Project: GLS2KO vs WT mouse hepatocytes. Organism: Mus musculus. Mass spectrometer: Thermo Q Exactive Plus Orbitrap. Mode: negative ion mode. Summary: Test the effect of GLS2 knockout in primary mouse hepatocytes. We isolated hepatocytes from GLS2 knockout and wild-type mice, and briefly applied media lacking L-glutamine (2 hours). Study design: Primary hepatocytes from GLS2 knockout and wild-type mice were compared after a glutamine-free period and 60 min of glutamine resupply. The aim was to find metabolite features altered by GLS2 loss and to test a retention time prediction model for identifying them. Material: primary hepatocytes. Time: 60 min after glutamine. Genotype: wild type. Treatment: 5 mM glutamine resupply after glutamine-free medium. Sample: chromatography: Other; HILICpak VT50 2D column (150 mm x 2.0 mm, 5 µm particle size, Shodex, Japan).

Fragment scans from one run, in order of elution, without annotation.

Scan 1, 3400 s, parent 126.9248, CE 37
126.9052	100
127.0484	1

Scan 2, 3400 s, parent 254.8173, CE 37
126.9051	100
254.8179	11

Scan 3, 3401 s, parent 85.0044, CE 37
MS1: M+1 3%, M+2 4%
60.8508	5
70.8735	25
70.8779	8
85.0045	100

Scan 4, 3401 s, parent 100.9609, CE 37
84.9512	100

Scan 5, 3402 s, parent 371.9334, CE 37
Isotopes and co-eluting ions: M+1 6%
126.9051	100

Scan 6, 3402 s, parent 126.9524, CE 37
126.9051	100

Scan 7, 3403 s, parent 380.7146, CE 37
126.9052	100
380.7150	13

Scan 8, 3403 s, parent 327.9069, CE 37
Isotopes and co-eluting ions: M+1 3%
126.9051	100

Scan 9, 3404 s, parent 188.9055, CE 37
62.6363	38
66.1917	38
71.8563	97
73.5669	36
77.4361	36
94.7227	37
115.2264	42
126.9052	100
131.3942	45
161.0486	36

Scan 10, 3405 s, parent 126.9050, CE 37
126.9052	100

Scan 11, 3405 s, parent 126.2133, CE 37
50.1129	43
78.7059	44
114.4462	49
126.2098	100

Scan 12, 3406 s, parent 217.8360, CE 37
126.9053	49
172.8077	4
201.8210	3
217.8365	100

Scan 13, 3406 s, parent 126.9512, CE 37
126.9052	100
127.0515	1

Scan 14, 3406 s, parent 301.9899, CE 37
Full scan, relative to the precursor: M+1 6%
102.0562	3
126.9052	100

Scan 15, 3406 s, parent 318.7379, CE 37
126.9050	23
174.0406	5
204.0224	5
318.7380	100

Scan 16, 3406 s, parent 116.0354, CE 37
55.0021	81
84.0463	78
89.0147	100

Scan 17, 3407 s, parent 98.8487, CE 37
82.9542	100

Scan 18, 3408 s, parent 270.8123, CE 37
71.0132	3
126.9051	100
270.8119	4

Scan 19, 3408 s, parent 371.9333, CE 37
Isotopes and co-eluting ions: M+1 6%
70.8297	9
126.9051	100

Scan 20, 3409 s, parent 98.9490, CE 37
82.9542	4
98.9490	100

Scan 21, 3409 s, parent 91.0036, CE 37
51.1629	93
76.2279	100

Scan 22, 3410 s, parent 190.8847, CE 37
57.1295	2
67.7315	2
70.7289	3
72.3528	6
105.9083	3
126.3438	3
174.8899	36
182.4829	3
190.8850	100

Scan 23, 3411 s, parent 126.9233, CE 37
126.9052	100
127.0487	1

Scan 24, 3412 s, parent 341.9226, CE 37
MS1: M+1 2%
72.4293	3
126.9051	100

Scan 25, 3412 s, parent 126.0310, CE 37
54.1508	75
55.0183	79
83.7662	75
93.4190	100

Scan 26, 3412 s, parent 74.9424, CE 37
72.9931	100
74.9417	7

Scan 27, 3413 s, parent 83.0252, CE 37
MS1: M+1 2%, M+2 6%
71.2574	23
83.0252	100

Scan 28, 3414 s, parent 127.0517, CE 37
126.9052	100

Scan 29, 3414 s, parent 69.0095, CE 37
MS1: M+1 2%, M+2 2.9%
57.4028	12
61.1100	11
69.0096	100

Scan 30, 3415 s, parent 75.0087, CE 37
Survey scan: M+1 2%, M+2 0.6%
72.9932	7
75.0088	100
